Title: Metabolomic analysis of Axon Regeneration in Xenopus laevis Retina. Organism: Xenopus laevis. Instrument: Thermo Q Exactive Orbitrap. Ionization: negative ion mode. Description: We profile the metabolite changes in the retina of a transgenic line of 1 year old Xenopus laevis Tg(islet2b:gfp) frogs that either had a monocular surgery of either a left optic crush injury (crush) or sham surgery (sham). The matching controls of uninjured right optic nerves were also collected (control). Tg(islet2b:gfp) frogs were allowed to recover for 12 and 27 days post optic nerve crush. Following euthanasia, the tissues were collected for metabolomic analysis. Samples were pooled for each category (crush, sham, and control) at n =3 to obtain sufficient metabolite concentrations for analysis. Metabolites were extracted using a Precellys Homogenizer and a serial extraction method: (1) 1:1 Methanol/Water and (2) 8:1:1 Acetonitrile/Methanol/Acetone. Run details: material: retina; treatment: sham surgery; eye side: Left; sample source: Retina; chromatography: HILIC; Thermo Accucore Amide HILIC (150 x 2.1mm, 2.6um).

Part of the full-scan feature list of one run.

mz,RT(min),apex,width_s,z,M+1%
248.9605,13.52,2.1e4,4,-,-
381.1604,13.52,1.8e4,4,-,-
170.9435,13.52,1.2e4,5,-,-
204.9437,13.52,1.2e4,3,-,-
125.8992,13.52,1.2e4,3,-,-
189.9310,13.52,1.2e4,10,-,-
467.7157,13.52,1.2e4,12,-,-
200.1189,13.52,1.1e4,4,-,-
316.9480,13.52,1.1e4,3,-,-
179.9021,13.52,1.1e4,3,-,-
469.7129,13.52,1.1e4,14,-,-
119.9459,13.52,1.0e4,3,-,-
445.6756,13.52,1.0e4,12,-,-
174.9554,13.52,1.0e4,3,-,-
421.2270,13.52,1.0e4,3,-,-
124.0063,13.52,9.6e3,14,-,-
262.9763,13.52,9.1e3,3,-,-
253.8269,13.52,8.9e3,12,-,-
173.0843,13.52,8.7e3,5,-,-
125.8981,13.52,7.9e3,12,-,-
152.8829,13.52,7.7e3,5,-,-
171.8703,13.52,7.7e3,5,-,-
471.7098,13.52,7.5e3,15,-,-
330.9639,13.52,7.3e3,3,-,-
110.8979,13.52,6.7e3,10,-,-
203.9468,13.52,6.7e3,10,-,-
383.1575,13.52,6.6e3,13,-,-
194.9148,13.52,6.4e3,8,-,-
238.9316,13.52,6.3e3,5,-,-
182.8960,13.52,6.2e3,5,-,-
190.8940,13.52,6.2e3,4,-,-
186.8830,13.52,5.9e3,8,-,-
117.9999,13.52,5.9e3,6,-,-
116.9274,13.52,5.5e3,4,-,-
413.6502,13.52,5.4e3,17,-,-
191.8546,13.52,5.3e3,7,-,-
203.8440,13.52,5.3e3,5,-,-
434.5796,13.52,5.2e3,13,-,-
130.9556,13.52,5.2e3,4,-,-
432.5827,13.52,5.2e3,5,-,-
411.6532,13.52,5.1e3,14,-,-
789.4181,13.52,4.8e3,8,-,-
218.9595,13.52,4.8e3,7,-,-
164.9266,13.52,4.6e3,10,-,-
146.9650,13.52,4.4e3,4,-,-
146.9377,13.52,4.2e3,10,-,-
181.8992,13.52,4.0e3,9,-,-
182.8994,13.52,3.9e3,7,-,-
465.7190,13.52,3.9e3,15,-,-
789.4503,13.52,3.8e3,4,-,-
206.9441,13.52,3.7e3,10,-,-
265.8512,13.52,3.7e3,15,-,-
87.7169,13.52,3.5e3,5,-,-
182.9880,13.52,3.5e3,5,-,-
126.9795,13.52,3.4e3,12,-,-
420.6028,13.52,3.2e3,13,-,-
225.8464,13.52,3.1e3,13,-,-
157.8703,13.52,3.1e3,15,-,-
87.7161,13.52,3.0e3,5,-,-
125.8720,13.52,2.7e3,13,-,-
224.0773,13.52,2.7e3,7,-,-
436.5766,13.52,2.6e3,10,-,-
87.7135,13.52,2.5e3,22,-,-
87.7125,13.52,2.4e3,14,-,-
218.8170,13.52,2.3e3,28,-,-
211.8306,13.52,2.3e3,10,-,-
254.9057,13.52,2.1e3,12,-,-
220.7975,13.52,1.8e3,10,-,-
164.8992,13.52,1.6e3,5,-,-
148.0065,13.60,9.1e3,9,-,-
172.8672,13.60,8.1e3,7,-,-
188.8970,13.60,6.6e3,8,-,-
177.8442,13.60,6.5e3,7,-,-
157.8622,13.60,4.3e3,10,-,-
256.9943,13.60,2.8e3,14,-,-
135.9200,13.60,1.7e3,7,-,-
235.0836,13.62,4.1e4,7,-,-
128.9586,13.62,3.6e4,3,-,-
127.0003,13.62,3.5e4,4,-,-
439.6846,13.62,3.5e4,7,-,-
441.6815,13.62,3.4e4,5,-,-
259.8165,13.62,3.4e4,7,-,-
198.8080,13.62,2.9e4,7,-,-
248.9606,13.62,2.9e4,7,-,-
119.0339,13.62,2.4e4,5,-,-
159.8444,13.62,2.4e4,5,-,-
443.6786,13.62,2.2e4,10,-,-
123.9010,13.62,2.0e4,5,-,-
223.8493,13.62,1.9e4,7,-,-
136.8610,13.62,1.9e4,5,-,-
166.8325,13.62,1.8e4,7,-,-
437.6876,13.62,1.4e4,10,-,-
186.1031,13.62,1.2e4,6,-,-
194.9882,13.62,1.2e4,7,-,-
129.9748,13.62,1.1e4,4,-,-
125.8992,13.62,1.1e4,6,-,-
421.2272,13.62,1.1e4,7,1,25
119.9459,13.62,1.0e4,6,-,-
170.9436,13.62,1.0e4,5,-,-
197.8027,13.62,1.0e4,4,-,-
